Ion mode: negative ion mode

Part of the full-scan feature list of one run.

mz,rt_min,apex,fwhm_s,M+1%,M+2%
709.563,17.12,2.1e1,5,-,-
137.897,17.12,1.6e1,8,-,-
299.258,17.12,1.2e1,5,-,-
655.529,17.12,1.1e1,5,-,-
145.923,17.12,9.1e0,8,-,-
325.186,17.13,3.3e1,4,-,-
926.254,17.13,2.0e1,14,-,-
407.268,17.13,1.2e1,5,-,-
509.322,17.14,8.1e0,6,-,-
293.181,17.15,1.6e1,6,-,-
755.575,17.15,9.1e0,6,-,-
235.816,17.16,1.4e1,6,-,-
796.598,17.16,9.3e0,6,-,-
650.252,17.17,1.3e1,3,-,-
118.928,17.17,1.1e1,10,-,-
729.548,17.17,6.1e0,4,-,-
485.291,17.17,3.4e1,9,-,-
572.422,17.17,2.6e1,6,-,-
760.643,17.17,2.2e1,5,-,-
198.863,17.17,1.7e1,5,-,-
599.394,17.18,2.4e1,4,-,-
222.846,17.18,1.8e1,3,-,-
901.685,17.18,1.6e1,4,-,-
182.991,17.18,1.5e1,2,-,-
160.846,17.18,1.3e1,4,-,-
264.169,17.18,9.4e0,6,-,-
901.668,17.19,1.5e1,8,-,-
808.610,17.19,1.3e1,5,-,-
710.552,17.19,1.1e1,6,-,-
751.609,17.19,7.1e0,6,-,-
236.819,17.20,2.4e1,4,-,-
692.518,17.20,1.2e1,7,-,-
221.826,17.20,7.1e0,3,-,-
1119.827,17.21,1.0e1,5,-,-
527.449,17.22,4.0e1,6,43,-
339.207,17.22,1.7e1,4,-,-
312.840,17.22,1.3e1,8,-,-
645.520,17.22,1.3e1,4,-,-
438.354,17.22,1.2e1,7,-,-
721.523,17.22,1.0e1,4,-,-
201.862,17.23,4.0e1,7,-,-
184.869,17.23,2.4e1,7,-,-
102.935,17.23,1.7e1,5,-,-
132.899,17.23,2.0e1,9,-,-
795.590,17.23,1.7e1,5,-,-
737.594,17.23,1.3e1,7,-,-
915.683,17.25,1.9e1,6,-,-
197.863,17.25,1.2e1,6,-,-
201.858,17.26,3.2e1,9,-,-
325.187,17.26,2.8e1,10,-,-
235.825,17.26,1.5e1,3,-,-
482.346,17.27,3.7e1,4,-,-
220.829,17.27,2.2e1,3,-,-
195.814,17.27,1.8e1,3,-,-
222.842,17.27,1.4e1,6,-,-
713.204,17.28,2.6e1,4,-,-
202.862,17.28,1.6e1,7,-,-
168.987,17.28,5.1e0,6,-,-
765.627,17.28,9.1e0,4,-,-
1002.263,17.29,1.1e1,9,-,-
696.552,17.29,8.1e0,5,-,-
571.374,17.30,9.4e0,5,-,-
482.339,17.31,3.0e1,3,-,-
263.169,17.31,3.0e1,4,-,-
150.893,17.32,1.5e1,3,-,-
114.933,17.33,1.3e1,5,-,-
645.521,17.33,1.2e1,4,-,-
764.589,17.33,1.0e1,5,-,-
1179.849,17.34,9.1e0,5,-,-
168.987,17.34,5.1e0,6,-,-
759.633,17.35,4.1e1,6,-,-
683.513,17.35,3.7e1,8,-,-
682.534,17.35,1.9e1,6,-,-
918.668,17.35,5.1e0,3,-,-
118.899,17.36,2.9e1,11,-,-
120.901,17.36,1.2e1,10,-,-
132.926,17.36,1.1e1,5,-,-
668.520,17.36,1.0e1,4,-,-
808.625,17.37,1.7e1,6,-,-
178.850,17.37,1.2e1,12,-,-
613.451,17.37,9.1e0,3,-,-
569.430,17.37,7.7e0,3,-,-
425.104,17.37,7.2e0,2,-,-
293.182,17.38,1.4e1,5,-,-
407.267,17.38,1.2e1,6,-,-
264.164,17.39,1.2e1,7,-,-
409.275,17.39,1.2e1,5,-,-
761.632,17.39,9.3e0,4,-,-
113.989,17.39,6.1e0,4,-,-
572.442,17.39,2.8e1,7,-,-
795.607,17.39,2.1e1,6,-,-
150.890,17.39,1.9e1,8,-,-
477.338,17.39,5.1e0,3,-,-
783.468,17.39,5.1e0,3,-,-
201.856,17.40,2.9e1,4,-,-
152.889,17.40,8.6e0,6,-,-
325.189,17.42,2.9e1,5,-,-
718.969,17.42,5.1e0,5,-,-
759.626,17.43,3.3e1,9,-,-
184.869,17.43,2.1e1,10,-,-
